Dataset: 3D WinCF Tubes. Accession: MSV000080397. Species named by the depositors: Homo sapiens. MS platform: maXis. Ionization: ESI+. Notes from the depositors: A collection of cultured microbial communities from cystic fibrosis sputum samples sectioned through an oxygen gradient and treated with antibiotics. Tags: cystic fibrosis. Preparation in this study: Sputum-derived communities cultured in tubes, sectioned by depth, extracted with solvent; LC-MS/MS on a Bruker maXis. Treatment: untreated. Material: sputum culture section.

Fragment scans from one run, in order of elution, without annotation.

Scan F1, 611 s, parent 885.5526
mzs <- c(163.0873, 184.0775, 206.1666, 237.2170, 257.2089, 258.2156, 260.1655, 285.2444, 311.2569, 381.2865, 400.2729, 575.5113, 749.5037, 885.5560)
intensities <- c(12, 13, 11, 13, 12, 10, 10, 13, 14, 10, 18, 11, 10, 100)

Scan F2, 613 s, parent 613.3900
mzs <- c(115.0767, 135.1137, 163.1459, 165.0022, 167.9740, 173.0628, 175.1323, 185.9895, 219.1732, 227.0655, 265.1619, 371.2334, 554.4722, 613.3889)
intensities <- c(100, 60, 67, 54, 88, 59, 67, 54, 55, 66, 58, 59, 59, 92)

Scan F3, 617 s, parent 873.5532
mzs <- c(87.0480, 95.0854, 121.0946, 153.0908, 209.0885, 321.2341, 322.2468, 373.2540, 387.2760, 398.3011, 536.4928, 649.3239, 820.2371, 873.5546)
intensities <- c(11, 13, 12, 12, 13, 13, 13, 17, 23, 12, 13, 12, 12, 100)

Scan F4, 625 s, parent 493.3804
mzs <- c(183.0907, 201.0811, 210.0760, 253.0417, 309.1072, 365.1732, 405.3286, 406.3261, 407.3391, 433.3221, 434.3267, 435.3148, 451.3364, 454.3324)
intensities <- c(28, 16, 15, 24, 40, 33, 100, 32, 19, 98, 38, 17, 37, 18)

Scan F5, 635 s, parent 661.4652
mzs <- c(99.0816, 109.0998, 144.0753, 189.1395, 203.1411, 205.1976, 233.9618, 406.2204, 446.0179, 467.3746, 469.3967, 489.3545, 659.4845, 661.4685)
intensities <- c(13, 18, 16, 14, 14, 13, 14, 14, 13, 20, 14, 27, 14, 100)

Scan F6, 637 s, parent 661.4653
mzs <- c(101.0701, 110.1060, 155.1068, 160.0325, 163.1406, 195.0949, 289.1688, 405.2260, 489.3425, 519.4399, 532.2673, 623.4881, 658.5107, 661.4650)
intensities <- c(15, 18, 18, 18, 18, 38, 18, 15, 47, 15, 17, 15, 18, 100)

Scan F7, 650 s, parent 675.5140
mzs <- c(110.0675, 162.0506, 206.8916, 212.0595, 337.2550, 378.3755, 475.3728, 632.5995, 671.5056, 672.3435, 672.4189, 672.4951, 673.5049, 675.5164)
intensities <- c(13, 16, 16, 13, 14, 15, 17, 13, 15, 13, 16, 32, 53, 100)

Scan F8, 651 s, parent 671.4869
mzs <- c(184.8930, 193.8543, 227.1279, 228.1290, 249.2203, 260.1680, 341.3050, 342.3076, 351.2538, 439.4088, 511.4005, 617.5123, 669.5023, 671.4894)
intensities <- c(12, 13, 40, 17, 12, 13, 13, 22, 16, 13, 17, 12, 16, 100)

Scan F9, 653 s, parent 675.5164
mzs <- c(149.1319, 174.9689, 177.1106, 200.1317, 233.0167, 331.1823, 391.2392, 477.4164, 606.4612, 671.4822, 672.4890, 672.6283, 673.4931, 675.5154)
intensities <- c(8, 8, 8, 8, 8, 8, 8, 9, 8, 14, 37, 16, 24, 100)

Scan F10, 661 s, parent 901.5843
mzs <- c(87.0424, 100.1191, 109.0231, 115.0681, 125.1310, 145.0497, 221.2351, 226.9515, 383.2831, 384.3504, 422.8990, 898.6494, 899.6343, 901.5840)
intensities <- c(10, 13, 10, 9, 11, 13, 10, 10, 14, 10, 10, 10, 18, 100)

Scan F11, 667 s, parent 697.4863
mzs <- c(117.0987, 257.2115, 258.2096, 264.2670, 313.2753, 336.1540, 419.2710, 441.2451, 469.2780, 497.3043, 497.4502, 499.3106, 632.4988, 697.4883)
intensities <- c(8, 12, 11, 23, 11, 8, 9, 11, 11, 9, 8, 9, 8, 100)

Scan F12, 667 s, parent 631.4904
mzs <- c(133.0882, 149.0278, 256.2266, 261.1664, 261.2274, 291.1915, 319.2234, 339.3020, 347.2225, 348.2186, 430.3342, 594.2272, 629.4758, 631.4894)
intensities <- c(20, 20, 18, 28, 17, 25, 19, 14, 23, 23, 14, 18, 100, 47)
